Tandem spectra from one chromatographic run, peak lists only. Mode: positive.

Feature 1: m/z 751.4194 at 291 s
    m_z 133.0865, relInt 13
    m_z 134.0909, relInt 3
    m_z 177.1125, relInt 8
    m_z 525.2770, relInt 5
    m_z 569.3160, relInt 3
    m_z 613.3335, relInt 5
    m_z 701.3849, relInt 3
    m_z 748.4061, relInt 7
    m_z 749.4122, relInt 5
    m_z 751.4163, relInt 100

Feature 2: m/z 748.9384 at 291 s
    m_z 133.0850, relInt 100
    m_z 175.0956, relInt 26
    m_z 177.1101, relInt 50
    m_z 393.2035, relInt 23
    m_z 437.2280, relInt 22
    m_z 449.2407, relInt 20
    m_z 481.2606, relInt 35
    m_z 526.2863, relInt 19
    m_z 613.3383, relInt 25
    m_z 614.3395, relInt 22

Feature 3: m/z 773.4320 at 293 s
    m_z 133.0858, relInt 13
    m_z 166.0873, relInt 5
    m_z 177.1111, relInt 10
    m_z 349.1785, relInt 5
    m_z 437.2345, relInt 5
    m_z 569.3230, relInt 4
    m_z 613.3354, relInt 5
    m_z 657.3657, relInt 4
    m_z 770.9193, relInt 6
    m_z 773.4317, relInt 100

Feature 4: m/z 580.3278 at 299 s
    m_z 133.0865, relInt 68
    m_z 144.0763, relInt 51
    m_z 146.0884, relInt 32
    m_z 177.1116, relInt 100
    m_z 277.0893, relInt 34
    m_z 481.2649, relInt 35
    m_z 493.2597, relInt 31
    m_z 525.2877, relInt 72
    m_z 537.2811, relInt 32
    m_z 569.3116, relInt 49

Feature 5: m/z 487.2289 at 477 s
    m_z 142.9385, relInt 10
    m_z 367.2853, relInt 10
    m_z 407.2725, relInt 5
    m_z 408.2769, relInt 4
    m_z 419.1749, relInt 8
    m_z 487.2286, relInt 100

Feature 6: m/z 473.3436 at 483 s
    m_z 115.9635, relInt 12
    m_z 117.9566, relInt 5
    m_z 142.9979, relInt 5
    m_z 195.9178, relInt 5
    m_z 213.9310, relInt 6
    m_z 473.3420, relInt 100

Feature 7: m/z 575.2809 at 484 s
    m_z 455.3320, relInt 10
    m_z 456.3276, relInt 4
    m_z 573.3984, relInt 5
    m_z 575.2815, relInt 100

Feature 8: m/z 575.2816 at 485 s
    m_z 133.0870, relInt 6
    m_z 195.0580, relInt 5
    m_z 455.3341, relInt 6
    m_z 495.3223, relInt 5
    m_z 573.3950, relInt 6
    m_z 575.2827, relInt 100

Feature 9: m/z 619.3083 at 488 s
    m_z 499.3596, relInt 6
    m_z 500.3646, relInt 2
    m_z 539.3447, relInt 2
    m_z 617.3676, relInt 1
    m_z 619.3073, relInt 100

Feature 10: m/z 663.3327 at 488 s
    m_z 543.3785, relInt 3
    m_z 663.3331, relInt 100

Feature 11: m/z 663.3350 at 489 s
    m_z 543.3848, relInt 6
    m_z 544.3820, relInt 1
    m_z 583.3731, relInt 1
    m_z 663.3354, relInt 100

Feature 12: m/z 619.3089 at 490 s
    m_z 499.3575, relInt 9
    m_z 500.3669, relInt 5
    m_z 539.3613, relInt 4
    m_z 619.3085, relInt 100

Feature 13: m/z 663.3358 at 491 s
    m_z 227.2004, relInt 2
    m_z 543.3863, relInt 8
    m_z 544.3887, relInt 2
    m_z 563.3947, relInt 1
    m_z 583.3696, relInt 2
    m_z 663.3351, relInt 100

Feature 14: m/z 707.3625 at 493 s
    m_z 606.4221, relInt 6
    m_z 607.4345, relInt 6
    m_z 707.3602, relInt 100

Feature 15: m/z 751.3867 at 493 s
    m_z 650.4411, relInt 6
    m_z 751.3881, relInt 100

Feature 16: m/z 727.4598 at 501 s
    m_z 641.3474, relInt 4
    m_z 727.4592, relInt 100

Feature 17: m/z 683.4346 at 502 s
    m_z 683.4344, relInt 100

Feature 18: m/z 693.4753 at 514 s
    m_z 693.4745, relInt 100

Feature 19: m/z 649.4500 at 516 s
    m_z 133.0848, relInt 1
    m_z 649.4504, relInt 100

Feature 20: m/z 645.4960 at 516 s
    m_z 133.0855, relInt 100
    m_z 169.1947, relInt 23
    m_z 177.1130, relInt 35
    m_z 178.1115, relInt 13
    m_z 221.1346, relInt 24
    m_z 627.4718, relInt 22

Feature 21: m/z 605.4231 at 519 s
    m_z 605.4249, relInt 100

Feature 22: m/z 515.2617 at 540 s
    m_z 133.0859, relInt 5
    m_z 142.9367, relInt 8
    m_z 395.3161, relInt 6
    m_z 515.2606, relInt 100

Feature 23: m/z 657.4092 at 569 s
    m_z 133.0845, relInt 6
    m_z 144.0789, relInt 5
    m_z 177.1133, relInt 9
    m_z 188.1049, relInt 9
    m_z 210.1171, relInt 6
    m_z 269.2403, relInt 9
    m_z 283.2636, relInt 67
    m_z 284.2662, relInt 17
    m_z 569.3159, relInt 7
    m_z 657.4121, relInt 100

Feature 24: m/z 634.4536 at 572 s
    m_z 188.0986, relInt 6
    m_z 283.2628, relInt 33
    m_z 284.2639, relInt 8
    m_z 632.4022, relInt 6
    m_z 634.4551, relInt 100

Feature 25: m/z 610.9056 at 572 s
    m_z 144.0760, relInt 8
    m_z 177.1114, relInt 13
    m_z 269.2436, relInt 7
    m_z 283.2614, relInt 100
    m_z 284.2632, relInt 26
    m_z 285.2602, relInt 6
    m_z 377.2130, relInt 6
    m_z 457.2679, relInt 5
    m_z 608.4006, relInt 5

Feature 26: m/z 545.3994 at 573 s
    m_z 311.2921, relInt 4
    m_z 545.4014, relInt 100

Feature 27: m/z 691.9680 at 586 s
    m_z 124.0797, relInt 29
    m_z 133.0865, relInt 81
    m_z 144.0766, relInt 56
    m_z 155.1025, relInt 35
    m_z 166.0890, relInt 45
    m_z 177.1105, relInt 100
    m_z 188.1039, relInt 61
    m_z 221.1368, relInt 28
    m_z 333.1861, relInt 48
    m_z 683.3843, relInt 32

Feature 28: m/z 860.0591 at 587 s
    m_z 133.0858, relInt 11
    m_z 177.1085, relInt 9
    m_z 188.1024, relInt 5
    m_z 311.2925, relInt 100
    m_z 312.2966, relInt 22
    m_z 313.2949, relInt 5
    m_z 349.1784, relInt 5
    m_z 437.2305, relInt 6
    m_z 481.2477, relInt 4

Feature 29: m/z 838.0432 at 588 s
    m_z 133.0859, relInt 11
    m_z 177.1095, relInt 10
    m_z 221.1322, relInt 4
    m_z 267.2625, relInt 4
    m_z 311.2923, relInt 100
    m_z 312.2957, relInt 19
    m_z 313.2998, relInt 6
    m_z 393.2013, relInt 5
    m_z 525.2916, relInt 6
    m_z 701.3953, relInt 5

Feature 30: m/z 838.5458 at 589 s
    m_z 133.0849, relInt 9
    m_z 177.1105, relInt 9
    m_z 221.1389, relInt 5
    m_z 311.2928, relInt 100
    m_z 312.2962, relInt 27
    m_z 393.2054, relInt 6
    m_z 537.2906, relInt 4
    m_z 569.3230, relInt 5
    m_z 625.3457, relInt 5
    m_z 657.3643, relInt 5

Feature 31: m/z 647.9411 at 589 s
    m_z 102.0682, relInt 29
    m_z 133.0860, relInt 100
    m_z 144.0758, relInt 42
    m_z 166.0904, relInt 22
    m_z 177.1120, relInt 33
    m_z 188.1029, relInt 38
    m_z 221.1361, relInt 23
    m_z 289.1627, relInt 28
    m_z 375.2011, relInt 27
    m_z 507.2640, relInt 21

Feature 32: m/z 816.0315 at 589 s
    m_z 133.0851, relInt 14
    m_z 144.0792, relInt 6
    m_z 177.1103, relInt 6
    m_z 311.2927, relInt 100
    m_z 312.2967, relInt 30
    m_z 313.2943, relInt 9
    m_z 349.1849, relInt 9
    m_z 481.2629, relInt 7
    m_z 569.3051, relInt 7
    m_z 625.3312, relInt 5

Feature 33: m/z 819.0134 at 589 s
    m_z 133.0868, relInt 12
    m_z 177.1118, relInt 7
    m_z 311.2919, relInt 100
    m_z 312.2967, relInt 25
    m_z 313.2979, relInt 6
    m_z 525.2939, relInt 6
    m_z 569.2985, relInt 5
    m_z 819.0121, relInt 87

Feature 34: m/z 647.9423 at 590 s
    m_z 133.0853, relInt 94
    m_z 144.0726, relInt 49
    m_z 166.0879, relInt 100
    m_z 177.1118, relInt 52
    m_z 210.1149, relInt 37
    m_z 221.1360, relInt 51
    m_z 225.2554, relInt 30
    m_z 289.1580, relInt 41
    m_z 375.2040, relInt 40
    m_z 613.3392, relInt 33

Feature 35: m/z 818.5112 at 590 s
    m_z 133.0864, relInt 10
    m_z 177.1108, relInt 7
    m_z 311.2928, relInt 100
    m_z 312.2951, relInt 23
    m_z 349.1873, relInt 6
    m_z 525.2929, relInt 8
    m_z 569.3208, relInt 5
    m_z 613.3268, relInt 5
    m_z 774.9975, relInt 6
    m_z 818.5094, relInt 77

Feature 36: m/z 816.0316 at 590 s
    m_z 133.0875, relInt 17
    m_z 177.1122, relInt 9
    m_z 221.1365, relInt 5
    m_z 311.2930, relInt 100
    m_z 312.2952, relInt 32
    m_z 313.2963, relInt 7
    m_z 525.2886, relInt 6
    m_z 569.3108, relInt 6
    m_z 774.4858, relInt 6
    m_z 791.5532, relInt 7

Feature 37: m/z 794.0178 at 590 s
    m_z 133.0863, relInt 14
    m_z 177.1109, relInt 7
    m_z 311.2936, relInt 100
    m_z 312.2958, relInt 33
    m_z 393.2096, relInt 6
    m_z 481.2597, relInt 9
    m_z 525.2874, relInt 5
    m_z 537.2842, relInt 9
    m_z 570.3204, relInt 6
    m_z 703.4996, relInt 6

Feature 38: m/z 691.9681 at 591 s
    m_z 133.0858, relInt 55
    m_z 144.0748, relInt 100
    m_z 166.0895, relInt 40
    m_z 177.1105, relInt 99
    m_z 188.1036, relInt 40
    m_z 221.1337, relInt 36
    m_z 333.1870, relInt 41
    m_z 377.2142, relInt 38

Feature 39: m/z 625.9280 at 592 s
    m_z 102.0671, relInt 24
    m_z 133.0880, relInt 100
    m_z 144.0740, relInt 78
    m_z 166.0887, relInt 53
    m_z 177.1116, relInt 50
    m_z 188.1006, relInt 46
    m_z 221.1366, relInt 24
    m_z 311.2900, relInt 24
    m_z 333.1911, relInt 22

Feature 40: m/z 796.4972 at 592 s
    m_z 133.0840, relInt 10
    m_z 311.2935, relInt 70
    m_z 312.2977, relInt 17
    m_z 313.3012, relInt 4
    m_z 481.2747, relInt 5
    m_z 752.4727, relInt 4
    m_z 752.9734, relInt 5
    m_z 796.4947, relInt 100

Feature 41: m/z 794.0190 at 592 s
    m_z 177.1115, relInt 9
    m_z 267.2733, relInt 4
    m_z 311.2920, relInt 100
    m_z 312.2947, relInt 35
    m_z 669.3872, relInt 4
    m_z 753.4554, relInt 4
    m_z 757.4369, relInt 4

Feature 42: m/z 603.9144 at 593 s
    m_z 133.0853, relInt 100
    m_z 144.0762, relInt 72
    m_z 155.0974, relInt 26
    m_z 166.0877, relInt 44
    m_z 177.1099, relInt 40
    m_z 188.1003, relInt 27
    m_z 221.1396, relInt 38
    m_z 333.1893, relInt 32

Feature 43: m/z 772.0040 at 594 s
    m_z 133.0849, relInt 12
    m_z 177.1104, relInt 12
    m_z 311.2921, relInt 100
    m_z 312.2951, relInt 22
    m_z 437.2434, relInt 4
    m_z 525.2905, relInt 5
    m_z 569.3095, relInt 6
    m_z 730.9288, relInt 5
    m_z 747.5266, relInt 4

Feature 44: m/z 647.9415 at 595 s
    m_z 133.0851, relInt 86
    m_z 144.0748, relInt 100
    m_z 146.0894, relInt 31
    m_z 166.0889, relInt 46
    m_z 177.1098, relInt 56
    m_z 221.1371, relInt 44
    m_z 421.2435, relInt 31
    m_z 455.3253, relInt 30
    m_z 645.4202, relInt 29
    m_z 646.3967, relInt 36

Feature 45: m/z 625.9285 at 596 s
    m_z 133.0843, relInt 51
    m_z 144.0775, relInt 57
    m_z 166.0899, relInt 54
    m_z 177.1098, relInt 75
    m_z 188.1021, relInt 29
    m_z 221.1384, relInt 27
    m_z 283.2614, relInt 100
    m_z 284.2637, relInt 29
    m_z 289.1567, relInt 28
    m_z 333.1884, relInt 28

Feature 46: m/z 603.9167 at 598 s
    m_z 102.0679, relInt 18
    m_z 117.0931, relInt 17
    m_z 133.0856, relInt 100
    m_z 144.0755, relInt 53
    m_z 166.0881, relInt 34
    m_z 177.1139, relInt 48
    m_z 188.1017, relInt 22
    m_z 289.1584, relInt 19
    m_z 333.1888, relInt 21
    m_z 601.3965, relInt 18

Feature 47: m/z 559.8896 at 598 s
    m_z 133.0831, relInt 72
    m_z 166.0892, relInt 35
    m_z 177.1098, relInt 47
    m_z 333.1895, relInt 31
    m_z 557.3690, relInt 100
    m_z 558.3745, relInt 56

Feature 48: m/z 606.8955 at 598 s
    m_z 133.0880, relInt 11
    m_z 166.0913, relInt 11
    m_z 283.2632, relInt 10
    m_z 284.2536, relInt 7
    m_z 333.1933, relInt 7
    m_z 603.4440, relInt 20
    m_z 604.4456, relInt 37
    m_z 606.8938, relInt 100

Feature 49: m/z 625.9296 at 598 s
    m_z 133.0839, relInt 13
    m_z 177.1117, relInt 6
    m_z 283.2607, relInt 100
    m_z 284.2650, relInt 20

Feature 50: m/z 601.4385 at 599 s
    m_z 102.0696, relInt 34
    m_z 117.0946, relInt 39
    m_z 133.0855, relInt 87
    m_z 144.0765, relInt 54
    m_z 166.0869, relInt 44
    m_z 177.1119, relInt 100
    m_z 188.1024, relInt 58
    m_z 221.1388, relInt 27
    m_z 311.2966, relInt 42
    m_z 377.2153, relInt 47

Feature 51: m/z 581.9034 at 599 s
    m_z 102.0671, relInt 13
    m_z 133.0854, relInt 27
    m_z 144.0777, relInt 21
    m_z 155.0985, relInt 13
    m_z 166.0883, relInt 17
    m_z 177.1122, relInt 23
    m_z 283.2613, relInt 100
    m_z 284.2656, relInt 26
    m_z 333.1844, relInt 16
    m_z 377.2130, relInt 15

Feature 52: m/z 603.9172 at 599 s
    m_z 133.0845, relInt 65
    m_z 144.0760, relInt 55
    m_z 166.0871, relInt 50
    m_z 177.1137, relInt 83
    m_z 221.1367, relInt 100
    m_z 333.1780, relInt 61

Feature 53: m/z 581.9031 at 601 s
    m_z 133.0854, relInt 26
    m_z 144.0777, relInt 6
    m_z 166.0894, relInt 14
    m_z 177.1109, relInt 14
    m_z 188.1028, relInt 7
    m_z 221.1363, relInt 6
    m_z 255.2288, relInt 8
    m_z 283.2621, relInt 100
    m_z 284.2649, relInt 19
    m_z 311.2944, relInt 7

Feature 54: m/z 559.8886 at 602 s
    m_z 124.0805, relInt 35
    m_z 133.0857, relInt 100
    m_z 144.0769, relInt 87
    m_z 155.0985, relInt 40
    m_z 177.1117, relInt 80
    m_z 188.1008, relInt 60
    m_z 221.1383, relInt 34
    m_z 333.1868, relInt 33
    m_z 377.2142, relInt 49
    m_z 421.2332, relInt 33

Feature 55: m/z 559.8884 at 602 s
    m_z 133.0860, relInt 69
    m_z 144.0759, relInt 100
    m_z 166.0889, relInt 43
    m_z 177.1111, relInt 93
    m_z 221.1369, relInt 31
    m_z 333.1891, relInt 35
    m_z 377.2147, relInt 28
    m_z 419.2207, relInt 26
    m_z 421.2402, relInt 27
    m_z 525.2867, relInt 30

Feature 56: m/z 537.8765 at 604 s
    m_z 133.0844, relInt 100
    m_z 144.0756, relInt 59
    m_z 166.0875, relInt 35
    m_z 177.1112, relInt 91
    m_z 188.1006, relInt 42
    m_z 283.2626, relInt 79
    m_z 284.2657, relInt 35
    m_z 333.1913, relInt 48
    m_z 377.2134, relInt 51
    m_z 525.2788, relInt 34

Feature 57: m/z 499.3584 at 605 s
    m_z 497.3459, relInt 7
    m_z 499.3575, relInt 100

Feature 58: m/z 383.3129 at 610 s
    m_z 214.2533, relInt 3
    m_z 383.3120, relInt 100

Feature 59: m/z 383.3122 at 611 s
    m_z 214.2500, relInt 3
    m_z 383.3113, relInt 100

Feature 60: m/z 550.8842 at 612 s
    m_z 133.0856, relInt 100
    m_z 144.0742, relInt 87
    m_z 166.0899, relInt 54
    m_z 177.1126, relInt 39
    m_z 221.1353, relInt 37
    m_z 349.1859, relInt 40
    m_z 393.2097, relInt 37

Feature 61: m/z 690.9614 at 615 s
    m_z 133.0861, relInt 15
    m_z 144.0761, relInt 9
    m_z 166.0856, relInt 4
    m_z 177.1121, relInt 6
    m_z 188.1052, relInt 5
    m_z 210.1136, relInt 4
    m_z 265.1682, relInt 3
    m_z 311.2931, relInt 100
    m_z 312.2955, relInt 25
    m_z 313.2966, relInt 5

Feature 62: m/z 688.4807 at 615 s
    m_z 133.0843, relInt 22
    m_z 144.0779, relInt 10
    m_z 146.0919, relInt 4
    m_z 166.0897, relInt 5
    m_z 177.1139, relInt 9
    m_z 210.1177, relInt 3
    m_z 309.2759, relInt 4
    m_z 311.2927, relInt 100
    m_z 312.2964, relInt 18
    m_z 313.2999, relInt 7

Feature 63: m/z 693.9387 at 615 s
    m_z 144.0756, relInt 9
    m_z 166.0902, relInt 6
    m_z 177.1102, relInt 8
    m_z 311.2933, relInt 88
    m_z 312.2966, relInt 27
    m_z 377.2097, relInt 10
    m_z 693.9415, relInt 100

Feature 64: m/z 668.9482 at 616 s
    m_z 133.0856, relInt 9
    m_z 144.0773, relInt 5
    m_z 177.1154, relInt 5
    m_z 188.1013, relInt 4
    m_z 210.1149, relInt 3
    m_z 311.2936, relInt 100
    m_z 312.2969, relInt 23
    m_z 313.3031, relInt 7
    m_z 377.2089, relInt 3
    m_z 421.2405, relInt 3

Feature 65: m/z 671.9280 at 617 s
    m_z 144.0754, relInt 8
    m_z 166.0912, relInt 9
    m_z 188.1005, relInt 6
    m_z 210.1131, relInt 8
    m_z 311.2932, relInt 86
    m_z 312.2969, relInt 25
    m_z 313.2979, relInt 6
    m_z 333.1845, relInt 8
    m_z 377.2174, relInt 10
    m_z 671.9284, relInt 100

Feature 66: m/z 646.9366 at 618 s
    m_z 133.0865, relInt 10
    m_z 144.0759, relInt 9
    m_z 166.0897, relInt 3
    m_z 177.1103, relInt 6
    m_z 188.1019, relInt 3
    m_z 210.1140, relInt 3
    m_z 311.2939, relInt 100
    m_z 312.2964, relInt 20
    m_z 313.2951, relInt 4
    m_z 377.2191, relInt 5

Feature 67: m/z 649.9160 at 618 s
    m_z 133.0854, relInt 5
    m_z 144.0778, relInt 5
    m_z 166.0927, relInt 5
    m_z 177.1116, relInt 4
    m_z 188.1021, relInt 5
    m_z 311.2939, relInt 93
    m_z 312.2979, relInt 42
    m_z 313.3047, relInt 6
    m_z 377.2153, relInt 5
    m_z 649.9158, relInt 100

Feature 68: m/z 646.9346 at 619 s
    m_z 133.0847, relInt 8
    m_z 144.0761, relInt 10
    m_z 149.0224, relInt 4
    m_z 166.0912, relInt 8
    m_z 177.1128, relInt 7
    m_z 221.0847, relInt 4
    m_z 311.2934, relInt 100
    m_z 312.2943, relInt 24
    m_z 421.2338, relInt 4

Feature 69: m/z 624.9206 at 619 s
    m_z 133.0849, relInt 13
    m_z 144.0761, relInt 8
    m_z 177.1122, relInt 8
    m_z 188.1030, relInt 3
    m_z 311.2932, relInt 100
    m_z 312.2969, relInt 28
    m_z 313.3009, relInt 4
    m_z 377.2105, relInt 5
    m_z 421.2399, relInt 4

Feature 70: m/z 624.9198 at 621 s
    m_z 133.0841, relInt 13
    m_z 155.1000, relInt 3
    m_z 166.0877, relInt 3
    m_z 177.1105, relInt 9
    m_z 199.1245, relInt 3
    m_z 210.1120, relInt 3
    m_z 311.2929, relInt 100
    m_z 312.2955, relInt 21
    m_z 333.1837, relInt 4
    m_z 421.2362, relInt 3

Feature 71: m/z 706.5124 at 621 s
    m_z 627.4047, relInt 5
    m_z 706.5117, relInt 100

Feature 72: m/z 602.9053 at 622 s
    m_z 133.0842, relInt 6
    m_z 134.0926, relInt 3
    m_z 144.0752, relInt 11
    m_z 166.0885, relInt 3
    m_z 177.1108, relInt 4
    m_z 221.1361, relInt 5
    m_z 311.2921, relInt 100
    m_z 312.2949, relInt 26
    m_z 377.2090, relInt 3
    m_z 421.2443, relInt 4

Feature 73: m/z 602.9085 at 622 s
    m_z 133.0855, relInt 7
    m_z 144.0756, relInt 5
    m_z 155.1003, relInt 3
    m_z 166.0891, relInt 3
    m_z 210.1130, relInt 2
    m_z 232.1332, relInt 2
    m_z 311.2926, relInt 100
    m_z 312.2961, relInt 22
    m_z 313.3001, relInt 6
    m_z 377.2142, relInt 4

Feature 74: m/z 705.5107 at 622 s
    m_z 705.5112, relInt 100

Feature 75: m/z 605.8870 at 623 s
    m_z 133.0861, relInt 9
    m_z 177.1090, relInt 9
    m_z 311.2938, relInt 100
    m_z 312.2934, relInt 39
    m_z 313.2983, relInt 8
    m_z 605.8865, relInt 96

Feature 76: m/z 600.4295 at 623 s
    m_z 133.0864, relInt 12
    m_z 177.1137, relInt 8
    m_z 188.0992, relInt 4
    m_z 311.2938, relInt 100
    m_z 312.2981, relInt 25
    m_z 333.1829, relInt 5
    m_z 377.2105, relInt 7

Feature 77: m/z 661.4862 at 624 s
    m_z 661.4867, relInt 100

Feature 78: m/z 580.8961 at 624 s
    m_z 166.0900, relInt 5
    m_z 177.1139, relInt 6
    m_z 188.1005, relInt 4
    m_z 221.1405, relInt 7
    m_z 283.2624, relInt 6
    m_z 311.2942, relInt 100
    m_z 312.2951, relInt 32
    m_z 377.2159, relInt 5
    m_z 421.2407, relInt 8
    m_z 577.3668, relInt 5

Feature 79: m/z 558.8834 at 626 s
    m_z 133.0862, relInt 7
    m_z 144.0796, relInt 6
    m_z 177.1099, relInt 7
    m_z 311.2930, relInt 100
    m_z 312.2952, relInt 11
    m_z 377.2178, relInt 7

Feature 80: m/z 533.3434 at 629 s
    m_z 311.2941, relInt 4
    m_z 529.4011, relInt 6
    m_z 530.4093, relInt 100
    m_z 531.4111, relInt 66
    m_z 533.3426, relInt 23

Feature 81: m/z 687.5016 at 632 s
    m_z 687.4999, relInt 100

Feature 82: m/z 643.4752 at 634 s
    m_z 643.3648, relInt 1
    m_z 643.4749, relInt 100

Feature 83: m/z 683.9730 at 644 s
    m_z 102.0681, relInt 40
    m_z 133.0858, relInt 100
    m_z 144.0762, relInt 63
    m_z 166.0901, relInt 95
    m_z 177.1118, relInt 98
    m_z 188.1039, relInt 34
    m_z 210.1143, relInt 30
    m_z 221.1365, relInt 28
    m_z 333.1867, relInt 28
    m_z 377.2129, relInt 29

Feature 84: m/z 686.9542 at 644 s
    m_z 133.0849, relInt 6
    m_z 144.0758, relInt 8
    m_z 166.0891, relInt 8
    m_z 177.1116, relInt 9
    m_z 188.1026, relInt 4
    m_z 377.2123, relInt 7
    m_z 419.2235, relInt 5
    m_z 421.2415, relInt 4
    m_z 422.2496, relInt 6
    m_z 686.9512, relInt 100

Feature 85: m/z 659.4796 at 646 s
    m_z 102.0700, relInt 16
    m_z 133.0851, relInt 100
    m_z 144.0762, relInt 38
    m_z 166.0910, relInt 41
    m_z 177.1120, relInt 71
    m_z 188.1043, relInt 26
    m_z 221.1376, relInt 37
    m_z 265.1591, relInt 16
    m_z 419.2297, relInt 17
    m_z 421.2418, relInt 36

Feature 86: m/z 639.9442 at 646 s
    m_z 133.0851, relInt 80
    m_z 144.0755, relInt 60
    m_z 166.0879, relInt 59
    m_z 177.1112, relInt 100
    m_z 188.0991, relInt 34
    m_z 221.1355, relInt 30
    m_z 311.2943, relInt 26
    m_z 377.2136, relInt 31
    m_z 421.2336, relInt 25
    m_z 529.3727, relInt 23

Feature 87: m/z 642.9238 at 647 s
    m_z 133.0834, relInt 4
    m_z 144.0764, relInt 7
    m_z 155.0975, relInt 2
    m_z 166.0904, relInt 3
    m_z 177.1117, relInt 5
    m_z 210.1147, relInt 3
    m_z 333.1910, relInt 4
    m_z 377.2129, relInt 4
    m_z 569.3250, relInt 3
    m_z 642.9233, relInt 100

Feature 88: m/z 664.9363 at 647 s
    m_z 166.0868, relInt 13
    m_z 177.1120, relInt 15
    m_z 661.4703, relInt 10
    m_z 664.9344, relInt 100

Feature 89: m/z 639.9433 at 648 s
    m_z 102.0672, relInt 32
    m_z 133.0859, relInt 100
    m_z 144.0775, relInt 71
    m_z 166.0891, relInt 70
    m_z 177.1106, relInt 89
    m_z 221.1354, relInt 56
    m_z 333.1855, relInt 39
    m_z 377.2127, relInt 50
    m_z 378.2121, relInt 27
    m_z 485.3488, relInt 31

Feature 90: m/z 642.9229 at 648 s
    m_z 133.0862, relInt 6
    m_z 144.0763, relInt 7
    m_z 166.0883, relInt 8
    m_z 177.1131, relInt 8
    m_z 188.1016, relInt 6
    m_z 377.2095, relInt 5
    m_z 642.9222, relInt 100

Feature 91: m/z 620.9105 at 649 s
    m_z 133.0852, relInt 6
    m_z 144.0759, relInt 4
    m_z 166.0878, relInt 6
    m_z 177.1110, relInt 7
    m_z 188.1004, relInt 4
    m_z 333.1866, relInt 3
    m_z 377.2080, relInt 6
    m_z 419.2200, relInt 3
    m_z 421.2441, relInt 3
    m_z 620.9091, relInt 100

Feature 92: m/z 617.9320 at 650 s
    m_z 133.0863, relInt 67
    m_z 144.0756, relInt 40
    m_z 166.0885, relInt 38
    m_z 177.1114, relInt 53
    m_z 188.1039, relInt 15
    m_z 221.1377, relInt 16
    m_z 333.1891, relInt 18
    m_z 377.2115, relInt 25
    m_z 421.2409, relInt 16
    m_z 615.4412, relInt 100

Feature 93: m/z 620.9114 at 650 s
    m_z 133.0855, relInt 9
    m_z 144.0756, relInt 12
    m_z 177.1110, relInt 9
    m_z 178.1091, relInt 3
    m_z 188.1007, relInt 4
    m_z 419.2186, relInt 5
    m_z 421.2403, relInt 4
    m_z 479.2491, relInt 4
    m_z 613.3369, relInt 4
    m_z 620.9105, relInt 100

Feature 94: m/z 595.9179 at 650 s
    m_z 133.0854, relInt 83
    m_z 144.0750, relInt 47
    m_z 166.0881, relInt 100
    m_z 177.1111, relInt 84
    m_z 188.1008, relInt 28
    m_z 333.1888, relInt 28
    m_z 377.2146, relInt 50
    m_z 421.2392, relInt 32
    m_z 441.3070, relInt 21
    m_z 569.3123, relInt 22

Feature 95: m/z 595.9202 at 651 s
    m_z 122.0638, relInt 35
    m_z 133.0858, relInt 100
    m_z 144.0763, relInt 52
    m_z 166.0892, relInt 69
    m_z 177.1108, relInt 94
    m_z 188.1024, relInt 47
    m_z 221.1380, relInt 65
    m_z 333.1894, relInt 41
    m_z 377.2127, relInt 46
    m_z 421.2419, relInt 43

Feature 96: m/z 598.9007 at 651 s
    m_z 133.0848, relInt 6
    m_z 144.0768, relInt 6
    m_z 166.0885, relInt 3
    m_z 177.1109, relInt 6
    m_z 188.1010, relInt 4
    m_z 221.1356, relInt 3
    m_z 333.1855, relInt 3
    m_z 377.2163, relInt 6
    m_z 421.2387, relInt 4
    m_z 598.8989, relInt 100

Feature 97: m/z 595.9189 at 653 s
    m_z 133.0856, relInt 100
    m_z 144.0751, relInt 51
    m_z 177.1143, relInt 75
    m_z 188.1004, relInt 28
    m_z 221.1369, relInt 35
    m_z 333.1875, relInt 34
    m_z 377.2123, relInt 32

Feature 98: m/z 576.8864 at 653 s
    m_z 133.0853, relInt 13
    m_z 144.0778, relInt 11
    m_z 166.0906, relInt 9
    m_z 177.1120, relInt 13
    m_z 188.1018, relInt 11
    m_z 221.1391, relInt 11
    m_z 333.1835, relInt 6
    m_z 377.2142, relInt 11
    m_z 421.2388, relInt 8
    m_z 576.8851, relInt 100

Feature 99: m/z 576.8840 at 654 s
    m_z 133.0857, relInt 14
    m_z 166.0898, relInt 6
    m_z 177.1098, relInt 10
    m_z 188.1014, relInt 10
    m_z 221.1383, relInt 7
    m_z 333.1863, relInt 7
    m_z 377.2159, relInt 8
    m_z 576.8837, relInt 100

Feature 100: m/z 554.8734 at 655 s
    m_z 133.0873, relInt 8
    m_z 144.0771, relInt 7
    m_z 177.1124, relInt 7
    m_z 221.1338, relInt 13
    m_z 377.2106, relInt 10
    m_z 554.8694, relInt 100

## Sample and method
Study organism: Homo sapiens
Instrument: maXis
Preparation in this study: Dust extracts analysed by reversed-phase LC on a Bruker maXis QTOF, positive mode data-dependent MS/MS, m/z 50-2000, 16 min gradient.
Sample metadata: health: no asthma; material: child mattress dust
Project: Mattress Dust
